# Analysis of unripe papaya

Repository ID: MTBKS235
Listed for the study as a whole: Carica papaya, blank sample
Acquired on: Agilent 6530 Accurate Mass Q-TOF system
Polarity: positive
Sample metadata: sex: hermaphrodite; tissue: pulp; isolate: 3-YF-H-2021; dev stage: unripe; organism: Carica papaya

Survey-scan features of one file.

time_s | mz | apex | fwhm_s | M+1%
2529 | 193.142 | 1.2e3 | 12 | -
2529 | 391.279 | 1.3e3 | 2 | -
2535 | 391.282 | 1.4e3 | 11 | 32
2537 | 270.169 | 1.7e3 | 33 | -
2538 | 261.109 | 2.4e3 | 5 | -
2544 | 130.049 | 1.4e3 | 42 | -
2545 | 114.090 | 1.3e3 | 18 | -
2547 | 172.100 | 1.5e3 | 3 | -
2554 | 241.002 | 1.5e3 | 2 | -
2556 | 185.068 | 1.4e3 | 3 | -
2559 | 184.968 | 2.3e3 | 11 | -
2560 | 337.967 | 1.9e3 | 12 | -
2561 | 129.021 | 2.3e3 | 18 | -
2561 | 169.050 | 2.2e3 | 14 | -
2561 | 152.035 | 3.4e3 | 21 | -
2562 | 241.002 | 3.0e3 | 11 | -
2562 | 419.313 | 1.8e3 | 2 | -
2562 | 170.049 | 1.4e3 | 11 | -
2562 | 185.062 | 1.8e3 | 2 | -
2562 | 282.029 | 1.6e3 | 9 | -
2563 | 128.023 | 2.8e3 | 24 | -
2563 | 265.013 | 3.7e3 | 18 | -
2563 | 267.012 | 1.4e3 | 9 | -
2563 | 183.962 | 2.3e3 | 18 | -
2564 | 296.942 | 2.1e3 | 13 | -
2564 | 298.939 | 1.4e3 | 4 | -
2564 | 242.001 | 1.5e3 | 8 | -
2565 | 266.015 | 1.5e3 | 13 | -
2565 | 153.032 | 2.7e3 | 18 | -
2565 | 66.019 | 2.2e3 | 21 | -
2566 | 282.029 | 1.6e3 | 3 | -
2567 | 241.002 | 2.4e3 | 3 | -
2568 | 68.982 | 1.8e3 | 20 | -
2568 | 169.050 | 1.7e3 | 8 | -
2568 | 282.026 | 1.4e3 | 1 | -
2568 | 172.095 | 1.3e3 | 11 | -
2569 | 170.050 | 1.8e3 | 2 | -
2570 | 184.975 | 2.2e3 | 5 | -
2571 | 257.940 | 1.8e3 | 9 | -
2571 | 184.981 | 2.5e3 | 22 | -
2572 | 99.969 | 2.1e3 | 30 | -
2572 | 240.998 | 2.2e3 | 3 | -
2572 | 312.919 | 2.0e3 | 10 | -
2572 | 186.979 | 1.3e3 | 12 | -
2573 | 282.028 | 1.2e3 | 7 | -
2573 | 312.918 | 1.8e3 | 10 | -
2574 | 240.996 | 1.4e3 | 1 | -
2575 | 255.940 | 1.3e3 | 12 | -
2575 | 239.965 | 3.9e3 | 22 | -
2575 | 256.978 | 1.6e3 | 8 | -
2577 | 200.936 | 1.4e3 | 8 | -
2577 | 328.896 | 1.3e3 | 14 | -
2578 | 256.977 | 1.4e3 | 5 | -
2578 | 256.980 | 1.7e3 | 4 | -
2580 | 101.964 | 1.3e3 | 4 | -
2580 | 257.943 | 1.5e3 | 6 | -
2582 | 232.888 | 1.3e3 | 8 | -
2582 | 171.147 | 1.3e3 | 17 | -
2582 | 143.958 | 2.3e3 | 25 | -
2583 | 261.108 | 1.6e3 | 13 | -
2585 | 129.021 | 1.4e3 | 16 | -
2585 | 214.915 | 3.4e3 | 27 | -
2585 | 261.110 | 1.4e3 | 2 | -
2585 | 256.979 | 1.4e3 | 13 | -
2586 | 312.917 | 1.3e3 | 6 | -
2588 | 140.960 | 1.7e3 | 12 | -
2590 | 261.107 | 1.4e3 | 20 | -
2590 | 140.959 | 1.5e3 | 3 | -
2591 | 143.961 | 1.8e3 | 1 | -
2595 | 140.961 | 1.9e3 | 20 | -
2595 | 169.052 | 1.3e3 | 2 | -
2601 | 140.962 | 1.4e3 | 2 | -
2603 | 182.967 | 1.8e3 | 4 | -
2603 | 255.938 | 1.6e3 | 9 | -
2603 | 184.984 | 1.3e3 | 4 | -
2606 | 182.965 | 2.2e3 | 11 | -
2610 | 182.968 | 1.9e3 | 2 | -
2610 | 255.938 | 1.8e3 | 9 | -
2610 | 140.960 | 1.3e3 | 1 | -
2610 | 158.969 | 1.2e3 | 5 | -
2613 | 239.127 | 1.8e3 | 10 | -
2613 | 255.939 | 1.7e3 | 3 | -
2614 | 128.022 | 1.5e3 | 7 | -
2617 | 182.968 | 1.9e3 | 3 | -
2618 | 239.129 | 1.6e3 | 7 | -
2620 | 223.990 | 2.5e3 | 2 | -
2620 | 152.038 | 1.2e3 | 2 | -
2621 | 153.948 | 1.5e3 | 11 | -
2623 | 152.035 | 1.6e3 | 5 | -
2624 | 239.130 | 1.4e3 | 5 | -
2625 | 158.969 | 1.4e3 | 2 | -
2625 | 153.949 | 1.5e3 | 13 | -
2625 | 198.940 | 2.2e3 | 6 | -
2626 | 158.972 | 1.9e3 | 7 | -
2629 | 255.941 | 2.2e3 | 2 | -
2629 | 128.024 | 1.5e3 | 14 | -
2629 | 143.959 | 1.2e3 | 14 | -
2629 | 128.026 | 1.3e3 | 2 | -
2630 | 239.126 | 1.5e3 | 4 | -
2632 | 214.915 | 1.8e3 | 10 | -
2632 | 239.129 | 1.8e3 | 8 | -
2632 | 163.133 | 2.4e3 | 2 | -
2633 | 239.966 | 1.4e3 | 6 | -
2633 | 163.075 | 1.4e3 | 12 | -
2635 | 128.023 | 1.3e3 | 4 | -
2635 | 182.968 | 1.7e3 | 4 | -
2635 | 152.036 | 1.4e3 | 12 | -
2635 | 198.938 | 1.8e3 | 15 | -
2637 | 151.949 | 2.5e3 | 29 | 18
2638 | 239.125 | 1.3e3 | 6 | -
2638 | 239.964 | 1.2e3 | 2 | -
2639 | 128.024 | 1.2e3 | 13 | -
2639 | 214.912 | 1.8e3 | 7 | -
2639 | 182.972 | 2.1e3 | 16 | -
2640 | 255.937 | 2.2e3 | 20 | -
2644 | 239.127 | 1.2e3 | 4 | -
2644 | 146.980 | 2.1e3 | 50 | -
2644 | 239.965 | 1.7e3 | 6 | -
2645 | 163.074 | 1.4e3 | 11 | -
2646 | 153.032 | 1.3e3 | 47 | -
2646 | 239.125 | 1.3e3 | 7 | -
2647 | 143.000 | 3.0e3 | 10 | -
2647 | 152.036 | 1.3e3 | 13 | -
2648 | 214.913 | 1.6e3 | 11 | -
2649 | 198.939 | 2.0e3 | 20 | -
2649 | 146.979 | 1.8e3 | 3 | -
2650 | 255.940 | 1.9e3 | 1 | -
2652 | 153.948 | 1.7e3 | 22 | -
2652 | 230.892 | 1.2e3 | 3 | -
2652 | 255.940 | 1.9e3 | 3 | -
2652 | 182.973 | 2.2e3 | 9 | -
2653 | 214.916 | 1.3e3 | 1 | -
2653 | 105.955 | 2.5e3 | 32 | -
2654 | 146.980 | 2.0e3 | 11 | -
2654 | 223.989 | 2.1e3 | 3 | -
2656 | 153.946 | 1.9e3 | 2 | -
2657 | 182.976 | 1.8e3 | 2 | -
2658 | 223.988 | 2.5e3 | 12 | -
2658 | 182.971 | 1.8e3 | 5 | -
2658 | 153.950 | 1.3e3 | 2 | -
2658 | 224.988 | 1.2e3 | 8 | -
2659 | 140.955 | 1.4e3 | 6 | -
2661 | 146.978 | 1.5e3 | 3 | -
2662 | 239.967 | 1.3e3 | 5 | -
2663 | 182.974 | 2.0e3 | 3 | -
2664 | 182.978 | 2.3e3 | 1 | -
2664 | 153.034 | 1.4e3 | 4 | -
2666 | 152.036 | 1.8e3 | 14 | -
2667 | 182.972 | 1.8e3 | 4 | -
2667 | 152.036 | 1.4e3 | 15 | -
2667 | 143.000 | 3.1e3 | 42 | -
2668 | 153.949 | 1.5e3 | 24 | -
2669 | 158.000 | 1.2e3 | 4 | -
2670 | 198.940 | 2.0e3 | 6 | -
2670 | 128.023 | 1.5e3 | 25 | -
2672 | 239.964 | 1.4e3 | 7 | -
2673 | 255.937 | 2.4e3 | 8 | -
2673 | 153.032 | 1.2e3 | 21 | -
2675 | 182.973 | 2.3e3 | 6 | -
2676 | 158.002 | 1.6e3 | 12 | -
2677 | 168.050 | 3.2e3 | 39 | -
2678 | 923.013 | 1.5e3 | 4 | -
2678 | 105.959 | 1.6e3 | 2 | -
2678 | 158.967 | 2.1e3 | 2 | -
2683 | 153.948 | 1.3e3 | 12 | -
2684 | 163.132 | 1.8e3 | 23 | -
2685 | 140.952 | 1.4e3 | 2 | -
2685 | 198.940 | 1.7e3 | 14 | -
2686 | 255.939 | 2.5e3 | 14 | -
2688 | 255.936 | 2.4e3 | 2 | -
2690 | 146.978 | 1.6e3 | 3 | -
2694 | 142.999 | 2.6e3 | 4 | -
2695 | 153.033 | 1.2e3 | 10 | -
2697 | 255.937 | 2.0e3 | 3 | -
2698 | 153.949 | 1.3e3 | 6 | -
2699 | 153.033 | 1.4e3 | 3 | -
